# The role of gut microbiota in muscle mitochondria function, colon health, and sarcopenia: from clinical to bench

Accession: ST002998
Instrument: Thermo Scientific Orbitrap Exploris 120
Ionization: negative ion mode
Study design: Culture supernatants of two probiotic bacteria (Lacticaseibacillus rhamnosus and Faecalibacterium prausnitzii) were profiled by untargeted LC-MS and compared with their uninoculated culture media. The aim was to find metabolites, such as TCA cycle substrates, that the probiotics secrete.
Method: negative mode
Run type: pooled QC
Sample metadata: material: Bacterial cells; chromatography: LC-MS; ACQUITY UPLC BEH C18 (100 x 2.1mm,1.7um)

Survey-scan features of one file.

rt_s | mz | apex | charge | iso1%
108 | 443.2 | 1.2e6 | 1 | 27
108 | 279.1 | 8.4e5 | - | -
108 | 210.1 | 6.0e5 | - | -
108 | 301.1 | 5.8e5 | - | -
108 | 325.2 | 5.2e5 | - | -
108 | 441.3 | 5.1e5 | - | -
108 | 483.2 | 4.7e5 | - | -
108 | 552.3 | 4.6e5 | - | -
108 | 138.0 | 4.2e5 | - | -
108 | 615.2 | 3.7e5 | 1 | 45
108 | 318.1 | 3.6e5 | - | -
108 | 545.2 | 3.2e5 | 1 | 39
108 | 440.2 | 3.1e5 | - | -
108 | 402.3 | 3.0e5 | - | -
108 | 457.2 | 2.8e5 | - | -
108 | 478.2 | 1.7e5 | - | -
108 | 468.2 | 1.3e5 | - | -
108 | 436.2 | 1.2e5 | - | -
109 | 423.2 | 2.2e6 | - | -
109 | 385.1 | 9.1e5 | - | -
109 | 108.0 | 7.8e5 | - | -
109 | 281.1 | 7.4e5 | - | -
109 | 280.1 | 6.4e5 | - | -
109 | 73.0 | 6.1e5 | - | -
109 | 266.1 | 6.0e5 | - | -
109 | 525.3 | 5.2e5 | - | -
109 | 454.2 | 4.8e5 | - | -
109 | 476.2 | 4.6e5 | - | -
109 | 407.1 | 4.0e5 | - | -
109 | 523.3 | 3.9e5 | - | -
109 | 505.3 | 3.7e5 | - | -
109 | 373.1 | 3.0e5 | - | -
109 | 501.3 | 2.9e5 | - | -
109 | 297.1 | 2.7e5 | - | -
109 | 282.1 | 2.7e5 | - | -
109 | 469.1 | 2.3e5 | - | -
109 | 97.0 | 2.1e5 | - | -
109 | 72.0 | 1.7e5 | - | -
110 | 338.1 | 1.9e6 | - | -
110 | 441.2 | 1.8e6 | 1 | 24
110 | 474.1 | 7.6e5 | 1 | 23
110 | 543.2 | 4.7e5 | 1 | 20
110 | 561.3 | 4.5e5 | - | -
110 | 578.3 | 2.2e5 | - | -
110 | 519.2 | 1.1e5 | - | -
110 | 317.1 | 2.6e6 | - | -
110 | 335.1 | 2.4e6 | 1 | 17
110 | 117.0 | 1.6e6 | - | -
110 | 319.1 | 8.7e5 | - | -
110 | 492.2 | 6.0e5 | - | -
110 | 225.1 | 5.5e5 | - | -
110 | 473.3 | 3.2e5 | - | -
110 | 405.2 | 2.7e5 | - | -
110 | 482.2 | 2.2e5 | - | -
110 | 308.1 | 2.2e5 | - | -
110 | 650.3 | 1.8e5 | - | -
110 | 322.1 | 1.8e5 | - | -
110 | 522.2 | 1.1e5 | - | -
111 | 71.0 | 2.6e6 | - | -
111 | 131.0 | 1.6e6 | - | -
111 | 367.1 | 1.5e6 | 1 | 19
111 | 155.0 | 1.2e6 | - | -
111 | 363.1 | 1.1e6 | - | -
111 | 143.0 | 9.0e5 | - | -
111 | 337.1 | 8.5e5 | - | -
111 | 496.2 | 8.1e5 | - | -
111 | 149.0 | 5.9e5 | - | -
111 | 84.0 | 5.8e5 | - | -
111 | 292.1 | 4.5e5 | - | -
111 | 366.1 | 4.4e5 | - | -
111 | 503.3 | 2.4e5 | - | -
111 | 568.3 | 2.2e5 | - | -
111 | 705.4 | 1.7e5 | - | -
111 | 509.3 | 1.4e5 | - | -
111 | 511.2 | 1.3e5 | - | -
111 | 598.3 | 1.2e5 | - | -
112 | 278.1 | 2.2e6 | - | -
112 | 372.1 | 1.6e6 | - | -
112 | 581.2 | 1.1e6 | 1 | 26
112 | 426.2 | 1.1e6 | 1 | 21
112 | 119.0 | 1.1e6 | - | -
112 | 467.3 | 6.3e5 | 1 | 21
112 | 205.1 | 4.0e5 | - | -
112 | 83.0 | 3.3e5 | - | -
112 | 139.1 | 3.1e5 | - | -
112 | 446.1 | 3.0e5 | - | -
112 | 451.2 | 2.8e5 | - | -
112 | 777.4 | 2.6e5 | - | -
112 | 520.2 | 2.1e5 | - | -
112 | 603.2 | 1.9e5 | - | -
112 | 531.2 | 1.7e5 | - | -
112 | 448.2 | 1.3e5 | - | -
112 | 334.1 | 9.4e5 | - | -
112 | 378.2 | 8.8e5 | - | -
112 | 411.1 | 7.3e5 | - | -
112 | 356.1 | 5.5e5 | - | -
112 | 289.1 | 5.4e5 | - | -
112 | 283.3 | 4.1e5 | - | -
112 | 166.1 | 3.7e5 | - | -
112 | 213.0 | 3.7e5 | - | -
112 | 409.2 | 3.6e5 | - | -
112 | 368.1 | 2.7e5 | - | -
112 | 485.2 | 2.7e5 | - | -
112 | 413.2 | 2.1e5 | - | -
112 | 495.2 | 1.9e5 | - | -
112 | 351.1 | 1.4e5 | - | -
112 | 382.2 | 1.2e5 | - | -
112 | 513.2 | 1.0e5 | - | -
113 | 352.2 | 2.5e6 | 1 | 18
113 | 359.1 | 1.2e6 | - | -
113 | 364.2 | 9.5e5 | 1 | 27
113 | 277.1 | 7.4e5 | - | -
113 | 370.1 | 6.9e5 | - | -
113 | 270.0 | 4.8e5 | - | -
113 | 298.1 | 2.7e5 | - | -
113 | 285.1 | 2.5e5 | - | -
113 | 521.3 | 1.9e5 | - | -
113 | 253.1 | 1.5e5 | - | -
113 | 394.2 | 1.2e5 | - | -
113 | 344.1 | 1.1e5 | - | -
114 | 245.1 | 2.3e6 | - | -
114 | 246.1 | 1.6e6 | - | -
114 | 199.1 | 1.6e6 | - | -
114 | 279.1 | 1.4e6 | - | -
114 | 306.1 | 1.0e6 | - | -
114 | 260.1 | 6.3e5 | - | -
114 | 492.3 | 6.3e5 | - | -
114 | 254.1 | 5.7e5 | - | -
114 | 457.3 | 2.0e5 | - | -
114 | 397.1 | 2.0e5 | - | -
114 | 435.1 | 1.6e5 | - | -
114 | 256.2 | 1.4e5 | - | -
114 | 333.1 | 1.0e5 | - | -
114 | 378.2 | 8.9e5 | - | -
114 | 185.1 | 8.3e5 | - | -
114 | 339.1 | 7.8e5 | - | -
114 | 198.1 | 7.6e5 | - | -
114 | 406.2 | 7.2e5 | - | -
114 | 507.2 | 5.4e5 | 1 | 47
114 | 471.3 | 4.2e5 | - | -
114 | 350.2 | 2.7e5 | - | -
114 | 515.2 | 2.3e5 | 1 | 54
115 | 374.2 | 2.0e6 | 1 | 20
115 | 296.1 | 1.4e6 | - | -
115 | 459.1 | 4.0e5 | - | -
115 | 346.2 | 3.5e5 | - | -
115 | 506.3 | 3.4e5 | - | -
115 | 490.2 | 3.1e5 | 1 | 45
115 | 636.3 | 2.1e5 | - | -
115 | 547.2 | 1.9e5 | - | -
115 | 150.0 | 1.3e5 | - | -
115 | 432.2 | 1.2e5 | - | -
115 | 640.3 | 9.0e4 | - | -
116 | 532.3 | 1.6e6 | 1 | 27
116 | 271.1 | 1.4e6 | - | -
116 | 392.2 | 1.2e6 | 1 | 11
116 | 365.1 | 1.1e6 | - | -
116 | 153.0 | 8.8e5 | - | -
116 | 256.1 | 6.1e5 | - | -
116 | 505.2 | 4.7e5 | - | -
116 | 433.2 | 4.5e5 | - | -
116 | 487.3 | 4.3e5 | 1 | 43
116 | 111.0 | 4.2e5 | - | -
116 | 330.1 | 4.1e5 | - | -
116 | 669.4 | 3.9e5 | - | -
116 | 514.3 | 3.5e5 | - | -
116 | 512.2 | 2.7e5 | - | -
116 | 152.0 | 2.5e5 | - | -
116 | 709.4 | 2.5e5 | - | -
116 | 480.2 | 2.1e5 | - | -
116 | 421.2 | 1.6e5 | - | -
116 | 331.2 | 1.6e5 | - | -
116 | 529.3 | 1.6e5 | - | -
116 | 284.3 | 1.2e5 | - | -
116 | 440.3 | 1.0e5 | - | -
116 | 494.2 | 9.4e4 | - | -
116 | 235.0 | 9.5e5 | - | -
116 | 417.2 | 5.2e5 | - | -
116 | 350.2 | 5.0e5 | - | -
116 | 109.0 | 3.8e5 | - | -
116 | 554.2 | 3.0e5 | - | -
116 | 200.1 | 2.2e5 | - | -
116 | 96.0 | 2.1e5 | - | -
116 | 379.2 | 1.9e5 | - | -
116 | 397.2 | 1.3e5 | - | -
116 | 486.2 | 1.0e5 | - | -
117 | 184.1 | 2.4e6 | - | -
117 | 355.1 | 2.3e6 | - | -
117 | 105.0 | 1.0e6 | 1 | 12
117 | 377.1 | 9.9e5 | - | -
117 | 142.1 | 6.6e5 | - | -
117 | 156.0 | 3.9e5 | - | -
117 | 121.0 | 3.4e5 | - | -
117 | 584.4 | 3.2e5 | - | -
117 | 237.0 | 3.1e5 | - | -
117 | 125.0 | 1.7e5 | - | -
117 | 118.0 | 1.3e5 | - | -
118 | 374.2 | 2.3e6 | 1 | 21
118 | 314.2 | 2.2e6 | 1 | 17
118 | 409.2 | 1.8e6 | - | -
